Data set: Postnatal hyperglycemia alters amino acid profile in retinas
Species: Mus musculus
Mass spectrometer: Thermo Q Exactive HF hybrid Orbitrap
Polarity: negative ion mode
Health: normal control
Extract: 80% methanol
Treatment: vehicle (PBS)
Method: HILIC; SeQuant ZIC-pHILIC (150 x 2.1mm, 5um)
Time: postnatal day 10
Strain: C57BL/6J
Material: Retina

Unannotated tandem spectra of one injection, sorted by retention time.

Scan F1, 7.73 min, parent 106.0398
	64.0181, 27
	65.0133, 20
	100.8900, 9
	106.0398, 100

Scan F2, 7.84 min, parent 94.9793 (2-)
	76.9688, 100
	94.9794, 29

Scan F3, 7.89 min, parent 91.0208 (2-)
	59.9661, 17
	74.9895, 100
	75.9609, 7
	86.1269, 3
	91.0209, 10
	93.0000, 47

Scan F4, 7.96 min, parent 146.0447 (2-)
	64.4394, 7
	70.0287, 17
	74.0236, 100
	74.5218, 8
	80.8569, 7
	84.0441, 34
	92.0552, 8
	98.0238, 23
	104.0344, 8
	116.0343, 40
	146.0452, 11

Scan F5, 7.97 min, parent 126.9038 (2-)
	52.3190, 1
	59.5094, 1
	61.5456, 1
	69.6740, 1
	71.3337, 1
	81.9519, 1
	96.9753, 1
	108.9772, 1
	123.4790, 1
	126.9039, 100
	137.6527, 1

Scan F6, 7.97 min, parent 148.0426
	57.1822, 78
	95.9290, 74
	98.1063, 89
	107.8988, 75
	115.4431, 100

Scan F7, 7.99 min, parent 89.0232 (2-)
	53.4612, 3
	56.5669, 4
	65.4848, 3
	65.6396, 3
	71.0127, 4
	75.0209, 3
	76.9422, 3
	87.0074, 3
	89.0232, 100

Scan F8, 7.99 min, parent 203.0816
	72.0079, 16
	74.0235, 21
	87.0552, 3
	116.0494, 77
	130.0656, 2
	142.0651, 19
	159.0918, 27
	173.0565, 3
	186.0551, 4
	203.0819, 100

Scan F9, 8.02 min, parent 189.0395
	68.9969, 5
	71.0126, 3
	99.0075, 19
	129.0182, 100
	174.0160, 25
	189.0397, 35

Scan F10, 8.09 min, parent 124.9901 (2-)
	79.9561, 87
	94.9797, 47
	106.9796, 12
	124.9902, 100

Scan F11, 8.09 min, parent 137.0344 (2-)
	51.3089, 6
	57.1706, 6
	75.7683, 6
	93.0446, 100
	100.5185, 7
	114.5795, 5
	115.4434, 5
	137.0349, 9
	153.2583, 6

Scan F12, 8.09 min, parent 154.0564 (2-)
	55.0547, 40
	56.1466, 46
	58.9595, 51
	67.6617, 49
	73.7980, 50
	86.0594, 56
	109.3705, 46
	154.0572, 100
	169.6764, 53

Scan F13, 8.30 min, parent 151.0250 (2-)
	108.0192, 33
	126.0302, 1
	151.0251, 100

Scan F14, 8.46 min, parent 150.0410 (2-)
	66.0085, 21
	107.0353, 6
	108.0191, 9
	126.0296, 10
	133.0144, 100
	150.0411, 58

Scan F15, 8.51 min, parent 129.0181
	52.1587, 67
	65.1109, 66
	65.6265, 66
	67.0177, 100
	71.7932, 83
	95.3780, 70
	109.3374, 68
	122.7809, 83

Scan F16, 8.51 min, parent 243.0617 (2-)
	109.0395, 3
	110.0237, 5
	110.0431, 3
	111.0190, 4
	140.0345, 6
	153.0295, 100
	183.0405, 12
	214.6702, 7
	214.6965, 7
	243.0610, 17

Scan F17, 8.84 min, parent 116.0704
	83.3260, 9
	116.0703, 100

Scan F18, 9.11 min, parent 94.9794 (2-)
	76.9688, 100
	94.9794, 28

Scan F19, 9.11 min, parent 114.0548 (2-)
	56.4659, 3
	61.4361, 3
	66.4585, 3
	94.4704, 3
	106.1173, 3
	114.0550, 100
	133.8895, 5

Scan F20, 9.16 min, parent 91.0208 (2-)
	59.9660, 13
	74.9895, 100
	75.9608, 6
	91.0210, 11
	93.0002, 42

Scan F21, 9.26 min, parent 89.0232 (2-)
	56.5670, 5
	56.9869, 5
	63.4638, 5
	89.0231, 100

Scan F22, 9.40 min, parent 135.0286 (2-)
	59.0126, 9
	71.0126, 3
	72.9919, 13
	75.0075, 100
	117.0178, 7
	125.0264, 3
	135.0287, 41
	143.8374, 3

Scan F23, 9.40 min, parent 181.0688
	59.9859, 2
	72.0078, 12
	73.0111, 4
	93.0335, 4
	94.0367, 9
	119.0492, 3
	120.0525, 24
	157.9898, 2
	164.0424, 62
	181.0690, 100

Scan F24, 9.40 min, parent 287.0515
	111.0188, 100
	213.7578, 5

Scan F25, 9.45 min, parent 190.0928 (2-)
	52.7426, 2
	57.5203, 2
	73.6975, 2
	75.0116, 17
	92.6571, 2
	94.4112, 2
	99.0536, 15
	127.0757, 23
	172.0695, 65
	190.0932, 100

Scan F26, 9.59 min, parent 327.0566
	75.0075, 16
	135.0288, 100
	213.0733, 6
	213.0986, 20

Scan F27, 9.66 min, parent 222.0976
	51.9013, 6
	57.0331, 12
	59.0126, 10
	60.9919, 100
	73.0281, 29
	101.0232, 83
	180.2325, 7
	186.9946, 7
	215.2514, 50

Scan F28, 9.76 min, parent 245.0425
	78.9578, 77
	96.9684, 5
	152.9948, 58
	171.0054, 21
	245.0428, 100

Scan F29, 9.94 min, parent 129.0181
	55.1765, 88
	85.0282, 100
	91.3640, 82
	91.4474, 73
	97.1337, 89
	123.6857, 81

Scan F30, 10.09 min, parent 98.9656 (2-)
	56.5675, 31
	60.9919, 39
	71.0127, 100
	72.1244, 32

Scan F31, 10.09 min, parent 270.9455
	78.9177, 100
	214.0159, 10

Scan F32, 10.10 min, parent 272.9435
	80.9156, 100
	214.0229, 5
	272.9440, 3

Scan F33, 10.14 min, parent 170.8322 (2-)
	62.6781, 2
	71.0485, 2
	76.1565, 2
	170.8323, 100

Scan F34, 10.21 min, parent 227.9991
	71.0124, 27
	86.0317, 24
	99.0073, 42
	100.0110, 80
	112.0111, 55
	112.9871, 29
	113.9902, 75
	130.0219, 41
	142.9978, 20
	174.0116, 100
	190.0338, 19
	215.0691, 57
	215.0953, 47
	228.0005, 29

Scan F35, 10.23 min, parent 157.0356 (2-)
	59.0238, 9
	71.0237, 15
	97.0031, 100
	114.0297, 77
	140.0090, 6
	157.0359, 9

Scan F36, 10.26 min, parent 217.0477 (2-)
	54.6803, 13
	55.6863, 15
	61.0194, 12
	67.9821, 14
	84.5453, 13
	107.8629, 13
	170.1691, 15
	181.0703, 57
	182.3158, 14
	195.5820, 14
	205.7109, 15
	215.4069, 100

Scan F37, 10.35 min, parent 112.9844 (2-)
	51.3085, 4
	68.9945, 100
	77.1588, 3
	95.4459, 4
	100.5653, 3
	106.4762, 3
	112.9837, 3

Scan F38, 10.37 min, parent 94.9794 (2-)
	76.9688, 100
	94.9794, 26

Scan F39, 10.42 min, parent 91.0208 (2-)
	59.9660, 13
	74.9896, 100
	75.9610, 5
	91.0209, 10
	93.0001, 51

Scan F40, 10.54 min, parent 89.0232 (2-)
	56.0133, 6
	56.5535, 6
	71.0127, 8
	72.5497, 5
	75.7121, 7
	78.2913, 7
	84.4064, 7
	89.0233, 100
	94.3553, 5
	100.5654, 5

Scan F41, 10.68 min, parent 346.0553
	78.9578, 100
	96.9684, 20
	107.0350, 4
	134.0459, 11
	211.0005, 4
	212.8401, 5
	346.0557, 86

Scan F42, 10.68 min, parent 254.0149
	61.9871, 100
	214.4184, 23

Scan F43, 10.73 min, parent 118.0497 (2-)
	69.8351, 7
	72.0079, 50
	74.0236, 100
	94.0316, 7
	118.0503, 19

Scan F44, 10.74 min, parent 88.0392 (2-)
	50.7552, 7
	71.4807, 6
	84.2034, 7
	88.0392, 100
	100.5630, 7

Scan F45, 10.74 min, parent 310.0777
	57.0335, 11
	59.0126, 11
	71.0127, 21
	74.0238, 11
	85.0283, 17
	99.0075, 71
	111.0076, 32
	112.9862, 62
	118.0496, 100
	129.0188, 37
	142.9977, 23
	173.0079, 84
	201.0436, 12
	226.2620, 14

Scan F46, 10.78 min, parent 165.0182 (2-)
	59.0127, 5
	72.9919, 3
	75.0075, 46
	121.0284, 100
	129.0182, 8
	147.0294, 8
	165.0186, 13

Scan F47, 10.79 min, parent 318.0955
	60.9919, 15
	78.9578, 53
	96.9686, 5
	124.9999, 9
	152.9952, 7
	171.0055, 100
	182.0579, 3
	197.0217, 17
	218.2258, 5
	218.2502, 3
	256.0941, 4

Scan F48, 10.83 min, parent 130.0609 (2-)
	88.0392, 100
	128.0342, 10

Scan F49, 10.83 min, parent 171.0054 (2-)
	78.9579, 100
	96.9682, 4
	171.0055, 16

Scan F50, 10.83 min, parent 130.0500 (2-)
	88.0392, 100
	128.0342, 9
	130.0501, 16

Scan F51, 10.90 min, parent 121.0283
	55.3213, 31
	57.1586, 31
	121.0286, 100

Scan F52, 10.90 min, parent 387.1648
	78.9580, 4
	88.0392, 100
	130.0611, 91
	242.0797, 15
	387.1644, 17

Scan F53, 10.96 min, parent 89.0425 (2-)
	52.4425, 10
	57.9444, 10
	62.3661, 11
	89.0423, 100
	99.5426, 10
	105.6187, 11

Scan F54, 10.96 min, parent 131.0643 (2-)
	53.8827, 11
	58.1578, 9
	73.0330, 9
	77.1057, 14
	88.0393, 37
	89.0366, 14
	89.0425, 100
	89.2131, 11
	138.3016, 10
	146.2093, 11

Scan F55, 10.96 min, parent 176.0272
	59.0126, 23
	60.0160, 8
	69.0052, 3
	71.0126, 26
	72.0160, 23
	86.0314, 3
	87.0075, 40
	88.0110, 44
	115.0026, 57
	116.0059, 100
	176.0275, 67

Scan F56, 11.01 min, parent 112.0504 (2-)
	59.1944, 4
	63.1997, 6
	84.4015, 5
	96.0193, 8
	97.0269, 16
	101.4359, 4
	112.0505, 100

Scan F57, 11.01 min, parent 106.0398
	63.2172, 62
	68.2522, 67
	70.0624, 70
	106.0402, 100

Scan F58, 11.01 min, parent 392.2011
	79.9512, 6
	88.0392, 61
	130.0611, 100
	251.2059, 6
	261.1310, 9

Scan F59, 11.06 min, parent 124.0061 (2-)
	79.9562, 100
	124.0062, 82

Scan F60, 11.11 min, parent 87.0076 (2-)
	57.8140, 22
	62.6769, 24
	72.1928, 22
	87.0075, 100
	97.3671, 21
